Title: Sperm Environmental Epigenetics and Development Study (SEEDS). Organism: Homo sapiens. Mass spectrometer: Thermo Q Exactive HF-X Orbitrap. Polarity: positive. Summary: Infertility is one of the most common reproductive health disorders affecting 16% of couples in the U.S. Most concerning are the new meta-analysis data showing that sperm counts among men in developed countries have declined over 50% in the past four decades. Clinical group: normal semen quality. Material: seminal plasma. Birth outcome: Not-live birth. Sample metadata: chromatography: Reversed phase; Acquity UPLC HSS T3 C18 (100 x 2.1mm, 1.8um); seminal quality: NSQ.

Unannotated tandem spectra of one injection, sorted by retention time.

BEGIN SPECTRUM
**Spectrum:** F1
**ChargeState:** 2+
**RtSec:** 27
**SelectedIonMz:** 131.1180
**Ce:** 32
#m/z;Abund
58.065;148
72.081;249
84.081;169
84.960;999
85.087;150
86.097;352
102.969;159
112.112;312
114.119;538
131.118;819
END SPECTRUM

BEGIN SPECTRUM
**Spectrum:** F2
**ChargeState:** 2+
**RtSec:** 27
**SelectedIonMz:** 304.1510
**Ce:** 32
#m/z;Abund
84.081;404
110.071;999
129.102;367
148.061;177
167.093;157
195.088;411
230.624;355
276.156;144
304.151;827
314.136;273
END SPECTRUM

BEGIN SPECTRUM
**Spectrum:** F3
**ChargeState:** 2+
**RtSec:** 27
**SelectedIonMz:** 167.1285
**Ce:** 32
#m/z;Abund
58.065;265
84.044;279
84.081;292
86.060;313
105.935;189
112.112;560
129.139;275
144.599;434
149.610;397
158.615;999
END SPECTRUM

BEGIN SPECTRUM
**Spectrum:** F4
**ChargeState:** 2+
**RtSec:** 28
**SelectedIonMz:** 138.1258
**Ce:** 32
#m/z;Abund
58.065;824
71.073;214
72.081;448
84.081;567
85.089;335
96.044;224
98.096;964
112.112;999
130.087;245
155.154;248
END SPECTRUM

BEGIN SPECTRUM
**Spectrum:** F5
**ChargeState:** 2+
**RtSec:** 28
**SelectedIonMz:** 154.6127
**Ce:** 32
#m/z;Abund
72.081;199
84.081;315
90.948;113
98.096;999
108.959;79
110.095;80
112.112;765
116.966;107
118.942;105
135.945;299
END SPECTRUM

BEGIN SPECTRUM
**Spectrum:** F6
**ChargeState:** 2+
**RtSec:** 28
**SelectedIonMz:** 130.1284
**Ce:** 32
#m/z;Abund
58.065;65
72.081;104
73.084;95
84.045;44
84.081;106
84.960;88
85.084;103
98.096;34
112.112;100
113.116;999
END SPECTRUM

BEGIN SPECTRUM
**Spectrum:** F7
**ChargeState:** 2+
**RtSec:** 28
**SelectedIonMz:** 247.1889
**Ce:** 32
#m/z;Abund
84.081;988
98.097;201
112.112;722
127.124;142
128.070;180
129.139;999
130.087;420
147.113;371
203.223;376
247.193;252
END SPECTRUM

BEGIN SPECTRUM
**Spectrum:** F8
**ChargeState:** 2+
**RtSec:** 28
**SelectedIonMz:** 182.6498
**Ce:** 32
#m/z;Abund
58.065;400
69.034;298
84.081;516
97.029;244
98.097;687
103.124;269
112.112;999
126.607;412
129.139;676
147.613;250
END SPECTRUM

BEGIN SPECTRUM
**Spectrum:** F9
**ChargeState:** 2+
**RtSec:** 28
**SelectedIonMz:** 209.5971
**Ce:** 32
#m/z;Abund
84.081;999
110.096;412
112.112;729
126.055;540
141.075;463
149.576;317
150.080;578
190.952;414
227.020;338
229.001;367
END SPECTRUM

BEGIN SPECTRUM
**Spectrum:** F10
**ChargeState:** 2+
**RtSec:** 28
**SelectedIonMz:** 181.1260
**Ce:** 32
#m/z;Abund
58.066;143
72.081;104
84.081;251
84.960;999
98.097;309
105.935;140
112.112;248
149.961;163
172.061;149
190.070;176
END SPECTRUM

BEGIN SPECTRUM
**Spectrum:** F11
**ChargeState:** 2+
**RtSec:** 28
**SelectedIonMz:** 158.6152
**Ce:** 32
#m/z;Abund
72.081;85
82.947;137
84.081;99
89.107;70
96.963;999
98.096;103
98.942;91
112.112;95
126.937;97
140.952;204
END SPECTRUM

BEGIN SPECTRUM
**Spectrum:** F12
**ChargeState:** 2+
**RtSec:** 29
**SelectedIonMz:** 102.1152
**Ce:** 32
#m/z;Abund
57.058;224
58.065;350
71.073;999
71.575;77
72.081;489
84.081;195
84.960;78
85.089;402
112.112;365
129.138;52
END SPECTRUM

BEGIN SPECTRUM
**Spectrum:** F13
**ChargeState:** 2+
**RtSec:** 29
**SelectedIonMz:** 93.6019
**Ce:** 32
#m/z;Abund
55.055;23
57.058;443
58.065;170
70.065;89
71.073;999
71.575;81
72.081;286
84.081;199
85.089;125
112.112;437
END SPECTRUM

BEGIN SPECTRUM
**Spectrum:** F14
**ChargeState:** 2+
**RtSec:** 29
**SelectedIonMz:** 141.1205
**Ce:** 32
#m/z;Abund
64.937;168
82.947;454
84.081;921
86.096;62
96.963;999
98.942;280
108.926;137
110.097;102
112.112;107
126.937;299
END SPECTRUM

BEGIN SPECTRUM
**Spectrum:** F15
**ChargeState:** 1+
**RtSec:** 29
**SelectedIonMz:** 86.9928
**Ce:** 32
#m/z;Abund
68.982;999
86.993;303
END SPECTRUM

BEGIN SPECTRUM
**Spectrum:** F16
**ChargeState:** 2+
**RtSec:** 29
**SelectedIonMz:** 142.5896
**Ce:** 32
#m/z;Abund
83.042;186
84.081;319
84.944;123
98.960;273
100.938;77
110.071;999
111.074;96
128.934;75
130.087;72
156.077;70
END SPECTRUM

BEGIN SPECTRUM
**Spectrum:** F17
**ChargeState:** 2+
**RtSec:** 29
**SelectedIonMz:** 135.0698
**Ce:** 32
#m/z;Abund
58.065;100
70.065;87
70.980;530
84.081;312
84.960;999
88.952;151
88.990;361
98.096;165
112.112;101
116.985;169
END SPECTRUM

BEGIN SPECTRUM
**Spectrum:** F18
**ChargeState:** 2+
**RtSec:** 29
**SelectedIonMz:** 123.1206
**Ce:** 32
#m/z;Abund
68.982;466
72.081;231
84.960;104
86.955;193
86.966;133
86.993;999
95.049;510
100.076;223
105.003;217
112.113;211
END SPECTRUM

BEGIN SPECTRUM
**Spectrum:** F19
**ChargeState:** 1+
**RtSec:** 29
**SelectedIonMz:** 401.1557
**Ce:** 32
#m/z;Abund
240.954;530
256.931;144
258.927;173
271.198;999
276.938;152
287.175;698
354.934;274
372.942;768
390.920;312
401.155;199
END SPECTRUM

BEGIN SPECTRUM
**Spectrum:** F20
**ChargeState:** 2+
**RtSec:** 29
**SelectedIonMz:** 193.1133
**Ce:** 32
#m/z;Abund
74.060;447
84.081;490
84.960;999
100.991;306
110.071;997
128.986;404
146.996;386
165.009;641
169.012;209
174.975;454
END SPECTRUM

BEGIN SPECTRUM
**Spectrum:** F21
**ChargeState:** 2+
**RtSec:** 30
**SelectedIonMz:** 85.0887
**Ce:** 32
#m/z;Abund
55.055;111
56.050;171
56.965;267
57.058;785
58.066;115
70.065;577
71.073;951
71.952;999
85.088;99
112.112;529
END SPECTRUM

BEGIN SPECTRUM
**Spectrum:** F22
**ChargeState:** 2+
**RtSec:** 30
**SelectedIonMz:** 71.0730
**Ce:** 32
#m/z;Abund
55.055;999
56.050;647
57.058;833
58.065;267
67.054;166
68.050;107
71.074;217
82.065;192
84.081;896
112.112;338
END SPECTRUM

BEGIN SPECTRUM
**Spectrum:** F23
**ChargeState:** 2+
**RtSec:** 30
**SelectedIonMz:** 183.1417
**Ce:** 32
#m/z;Abund
58.065;383
69.034;264
84.081;505
97.029;259
98.096;672
103.123;231
112.112;999
126.607;321
129.139;696
158.081;240
END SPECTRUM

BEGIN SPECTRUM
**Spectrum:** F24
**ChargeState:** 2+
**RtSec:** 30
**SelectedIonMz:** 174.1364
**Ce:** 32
#m/z;Abund
58.065;395
69.034;241
72.081;203
84.081;454
97.028;249
98.097;689
112.112;999
129.139;486
158.081;209
176.092;200
END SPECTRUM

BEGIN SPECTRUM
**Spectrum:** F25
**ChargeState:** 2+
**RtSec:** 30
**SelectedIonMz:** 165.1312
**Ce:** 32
#m/z;Abund
68.982;419
84.081;188
86.993;469
98.097;219
101.008;870
105.003;148
112.112;385
114.988;999
119.019;867
132.998;991
END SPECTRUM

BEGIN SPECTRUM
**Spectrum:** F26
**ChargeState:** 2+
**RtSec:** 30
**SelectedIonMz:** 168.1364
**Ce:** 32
#m/z;Abund
58.065;452
84.081;431
84.960;723
98.096;885
105.935;460
112.112;999
129.138;357
146.081;856
149.961;353
159.117;375
END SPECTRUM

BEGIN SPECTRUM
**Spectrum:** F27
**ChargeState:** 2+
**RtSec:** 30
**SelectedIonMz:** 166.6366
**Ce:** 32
#m/z;Abund
84.045;50
84.960;999
86.060;62
102.971;51
112.112;95
129.139;53
130.965;125
148.976;48
149.610;81
158.615;84
END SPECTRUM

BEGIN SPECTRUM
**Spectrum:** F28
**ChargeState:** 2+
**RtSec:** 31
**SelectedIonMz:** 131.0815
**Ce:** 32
#m/z;Abund
78.560;54
84.081;82
84.928;42
84.960;999
86.943;57
101.563;39
102.938;62
102.971;24
112.922;26
129.102;27
END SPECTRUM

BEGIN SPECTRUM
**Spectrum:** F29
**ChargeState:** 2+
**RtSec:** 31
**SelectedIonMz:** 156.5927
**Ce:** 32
#m/z;Abund
70.065;488
84.081;245
84.944;177
84.960;319
104.066;192
110.072;999
111.078;164
111.092;332
112.112;245
133.590;332
END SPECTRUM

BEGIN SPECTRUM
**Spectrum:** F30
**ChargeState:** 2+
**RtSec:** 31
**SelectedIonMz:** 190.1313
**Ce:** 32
#m/z;Abund
58.065;416
84.081;698
84.960;681
98.096;999
103.123;568
112.112;759
129.138;348
133.072;558
172.061;900
172.979;791
END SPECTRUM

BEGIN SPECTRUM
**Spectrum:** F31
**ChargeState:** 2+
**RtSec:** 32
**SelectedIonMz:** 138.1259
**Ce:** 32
#m/z;Abund
58.065;616
72.081;819
84.044;355
84.081;906
84.960;774
85.089;228
86.060;391
98.097;479
112.112;999
130.086;326
END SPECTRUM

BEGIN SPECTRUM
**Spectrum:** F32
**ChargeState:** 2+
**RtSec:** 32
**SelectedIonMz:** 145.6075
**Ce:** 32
#m/z;Abund
58.065;55
72.081;999
75.092;93
84.081;38
84.960;73
99.029;20
100.959;31
112.112;352
129.139;210
END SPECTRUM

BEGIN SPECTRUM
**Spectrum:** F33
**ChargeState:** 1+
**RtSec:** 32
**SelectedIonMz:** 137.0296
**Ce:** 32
#m/z;Abund
85.106;758
101.009;999
END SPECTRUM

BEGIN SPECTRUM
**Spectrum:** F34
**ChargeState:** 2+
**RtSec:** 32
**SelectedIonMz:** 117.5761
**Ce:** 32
#m/z;Abund
70.980;51
71.952;39
72.081;35
74.899;22
84.080;89
84.960;999
88.991;29
100.112;79
130.085;27
151.498;23
END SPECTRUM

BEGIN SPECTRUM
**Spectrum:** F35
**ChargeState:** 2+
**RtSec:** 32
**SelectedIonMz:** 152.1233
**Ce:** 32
#m/z;Abund
69.983;222
84.960;999
87.994;399
88.953;217
115.989;599
116.985;342
129.595;217
133.999;965
134.996;460
143.610;287
END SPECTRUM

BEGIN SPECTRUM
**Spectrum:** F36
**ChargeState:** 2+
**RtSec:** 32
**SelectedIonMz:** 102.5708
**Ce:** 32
#m/z;Abund
56.965;34
58.066;25
71.073;67
71.952;90
72.081;35
84.960;999
112.112;26
END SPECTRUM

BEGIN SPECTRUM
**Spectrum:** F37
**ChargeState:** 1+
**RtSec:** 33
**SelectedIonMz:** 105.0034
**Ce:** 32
#m/z;Abund
68.982;999
86.993;484
105.003;109
END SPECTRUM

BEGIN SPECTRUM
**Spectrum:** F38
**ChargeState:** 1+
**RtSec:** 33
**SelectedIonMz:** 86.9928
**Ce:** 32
#m/z;Abund
68.982;999
86.993;292
END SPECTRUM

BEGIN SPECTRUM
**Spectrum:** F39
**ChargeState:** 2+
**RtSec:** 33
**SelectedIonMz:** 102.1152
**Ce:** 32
#m/z;Abund
57.058;24
58.066;44
69.983;27
71.073;115
71.952;98
72.081;63
84.081;56
84.960;999
85.089;47
112.112;48
END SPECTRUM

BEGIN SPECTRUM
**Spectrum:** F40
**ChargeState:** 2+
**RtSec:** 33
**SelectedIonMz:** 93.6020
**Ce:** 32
#m/z;Abund
57.058;425
58.065;166
70.065;89
71.073;999
71.575;71
72.081;261
79.941;46
84.081;184
85.089;128
112.112;409
END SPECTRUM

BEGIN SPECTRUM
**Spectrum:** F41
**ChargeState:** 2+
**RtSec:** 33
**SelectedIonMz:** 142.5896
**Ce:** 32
#m/z;Abund
66.933;68
83.043;200
84.081;272
84.944;141
98.960;348
100.939;80
110.072;999
111.074;82
128.934;77
156.077;77
END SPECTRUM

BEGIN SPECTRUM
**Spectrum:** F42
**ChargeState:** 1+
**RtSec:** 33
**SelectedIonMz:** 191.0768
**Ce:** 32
#m/z;Abund
122.925;9
191.077;999
END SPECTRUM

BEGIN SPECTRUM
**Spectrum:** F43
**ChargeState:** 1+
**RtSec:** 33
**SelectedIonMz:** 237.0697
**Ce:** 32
#m/z;Abund
84.960;72
90.976;14
122.924;9
162.920;13
190.954;13
200.939;16
218.949;164
222.980;10
223.063;9
237.070;999
END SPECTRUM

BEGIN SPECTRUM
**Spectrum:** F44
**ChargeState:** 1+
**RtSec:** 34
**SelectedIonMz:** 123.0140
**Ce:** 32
#m/z;Abund
59.147;729
86.993;999
END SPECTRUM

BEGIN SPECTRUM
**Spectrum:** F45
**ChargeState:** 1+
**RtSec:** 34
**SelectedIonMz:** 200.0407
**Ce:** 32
#m/z;Abund
50.007;7
50.013;7
62.982;9
117.987;11
154.035;5
200.041;999
END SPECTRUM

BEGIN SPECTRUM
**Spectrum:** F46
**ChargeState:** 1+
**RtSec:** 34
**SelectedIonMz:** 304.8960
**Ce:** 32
#m/z;Abund
90.977;61
106.951;267
122.924;170
191.077;584
236.910;87
237.070;999
259.999;74
277.024;55
287.108;65
288.094;176
END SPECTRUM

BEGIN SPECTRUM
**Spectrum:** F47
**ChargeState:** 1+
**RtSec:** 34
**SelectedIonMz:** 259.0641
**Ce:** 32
#m/z;Abund
122.925;598
191.077;999
END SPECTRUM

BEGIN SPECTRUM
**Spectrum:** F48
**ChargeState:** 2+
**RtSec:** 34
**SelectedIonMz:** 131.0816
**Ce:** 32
#m/z;Abund
64.563;34
78.560;103
84.081;362
84.927;66
84.960;264
85.084;999
86.943;115
101.563;92
102.938;122
129.102;45
END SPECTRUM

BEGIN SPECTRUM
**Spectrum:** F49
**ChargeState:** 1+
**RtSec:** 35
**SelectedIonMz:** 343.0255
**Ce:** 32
#m/z;Abund
122.924;32
191.077;128
207.050;999
END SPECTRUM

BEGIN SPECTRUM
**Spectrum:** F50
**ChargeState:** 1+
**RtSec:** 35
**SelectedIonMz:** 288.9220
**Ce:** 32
#m/z;Abund
90.977;999
106.950;60
112.112;24
129.139;25
220.935;526
220.984;24
244.986;34
END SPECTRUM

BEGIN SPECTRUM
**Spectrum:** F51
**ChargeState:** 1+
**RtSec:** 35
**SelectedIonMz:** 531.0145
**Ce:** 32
#m/z;Abund
106.951;27
122.925;135
190.914;23
191.077;999
242.925;45
258.899;60
259.064;63
327.051;258
END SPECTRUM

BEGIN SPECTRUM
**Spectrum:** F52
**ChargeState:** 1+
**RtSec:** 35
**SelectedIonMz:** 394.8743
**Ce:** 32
#m/z;Abund
106.951;60
122.925;728
174.938;30
190.912;88
191.077;999
258.899;38
259.065;45
327.050;59
END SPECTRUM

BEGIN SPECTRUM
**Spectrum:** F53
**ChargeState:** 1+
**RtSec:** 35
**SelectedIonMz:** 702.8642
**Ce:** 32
#m/z;Abund
90.977;380
158.964;427
226.952;999
294.939;72
362.927;256
430.914;82
END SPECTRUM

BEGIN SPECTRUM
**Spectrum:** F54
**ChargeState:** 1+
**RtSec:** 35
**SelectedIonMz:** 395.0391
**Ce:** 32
#m/z;Abund
106.951;57
122.925;703
180.904;72
190.913;74
191.077;999
200.041;44
214.948;43
259.064;43
302.966;31
327.063;45
END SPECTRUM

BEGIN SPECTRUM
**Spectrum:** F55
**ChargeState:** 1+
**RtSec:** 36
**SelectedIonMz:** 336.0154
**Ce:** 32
#m/z;Abund
150.014;90
180.904;69
199.995;41
200.040;999
216.013;31
END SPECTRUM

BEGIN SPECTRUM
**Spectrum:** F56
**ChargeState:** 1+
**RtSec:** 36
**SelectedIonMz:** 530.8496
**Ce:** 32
#m/z;Abund
80.948;93
112.896;128
114.894;88
122.925;92
150.014;208
191.077;367
200.041;999
216.014;89
219.083;285
327.058;100
END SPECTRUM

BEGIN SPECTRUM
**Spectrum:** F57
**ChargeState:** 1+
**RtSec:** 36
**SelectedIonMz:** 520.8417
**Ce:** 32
#m/z;Abund
112.896;401
150.014;298
164.931;139
191.077;530
200.040;999
201.044;120
202.886;142
216.014;142
219.083;314
257.063;153
END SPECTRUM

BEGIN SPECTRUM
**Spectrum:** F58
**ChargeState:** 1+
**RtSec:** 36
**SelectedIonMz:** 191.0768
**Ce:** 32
#m/z;Abund
122.924;19
173.031;34
191.077;999
END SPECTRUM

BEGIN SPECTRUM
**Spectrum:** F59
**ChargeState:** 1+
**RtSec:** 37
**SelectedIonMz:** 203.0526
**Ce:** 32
#m/z;Abund
84.081;23
110.071;23
112.112;155
129.139;228
203.053;999
END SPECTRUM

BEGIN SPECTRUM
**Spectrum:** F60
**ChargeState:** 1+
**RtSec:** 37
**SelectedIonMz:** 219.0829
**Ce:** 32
#m/z;Abund
62.982;37
82.945;33
84.081;22
85.084;15
86.993;35
90.976;11
159.051;444
177.061;235
202.055;31
219.083;999
END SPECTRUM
